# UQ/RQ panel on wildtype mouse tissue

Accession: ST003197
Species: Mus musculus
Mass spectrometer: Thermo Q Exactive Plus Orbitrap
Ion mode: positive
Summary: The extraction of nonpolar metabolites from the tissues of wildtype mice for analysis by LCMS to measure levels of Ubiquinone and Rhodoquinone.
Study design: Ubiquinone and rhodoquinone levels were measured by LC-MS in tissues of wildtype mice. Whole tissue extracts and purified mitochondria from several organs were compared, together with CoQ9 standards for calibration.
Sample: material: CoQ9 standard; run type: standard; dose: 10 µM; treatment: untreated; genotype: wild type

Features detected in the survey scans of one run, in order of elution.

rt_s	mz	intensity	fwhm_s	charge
493	700.5	7.4e3	2	-
493	818.6	7.3e3	3	-
493	955.7	1.2e4	8	-
493	688.5	1.7e4	3	-
493	784.6	7.4e3	3	-
493	610.6	1.7e4	2	1
493	857.7	1.5e4	2	-
493	773.6	1.3e4	1	-
493	657.5	1.3e4	1	-
493	744.6	1.2e4	5	-
493	684.4	1.1e4	1	-
493	632.6	1.1e4	14	-
493	631.5	1.1e4	5	-
493	843.7	7.6e3	1	-
493	714.5	7.5e3	3	-
493	600.6	1.3e4	1	-
493	733.5	1.1e4	4	-
493	854.6	8.6e3	5	-
493	807.5	8.6e3	2	-
493	852.7	7.1e3	2	-
493	628.5	2.4e4	1	-
493	730.5	1.1e4	1	-
493	757.5	1.0e4	5	-
493	641.6	7.7e3	4	-
493	743.5	7.3e3	3	-
494	643.5	7.8e3	2	-
494	668.6	3.0e4	2	-
494	696.6	2.0e4	1	-
494	629.5	1.6e4	3	-
494	755.6	9.6e3	4	-
494	877.7	7.8e3	4	-
494	826.6	7.3e3	2	-
494	694.5	7.3e3	4	-
494	681.5	3.2e4	4	-
494	604.6	1.5e4	1	-
494	955.7	1.1e4	17	-
494	639.6	9.7e3	2	-
494	817.5	7.9e3	6	-
494	684.5	7.7e3	1	-
494	853.6	1.0e4	37	-
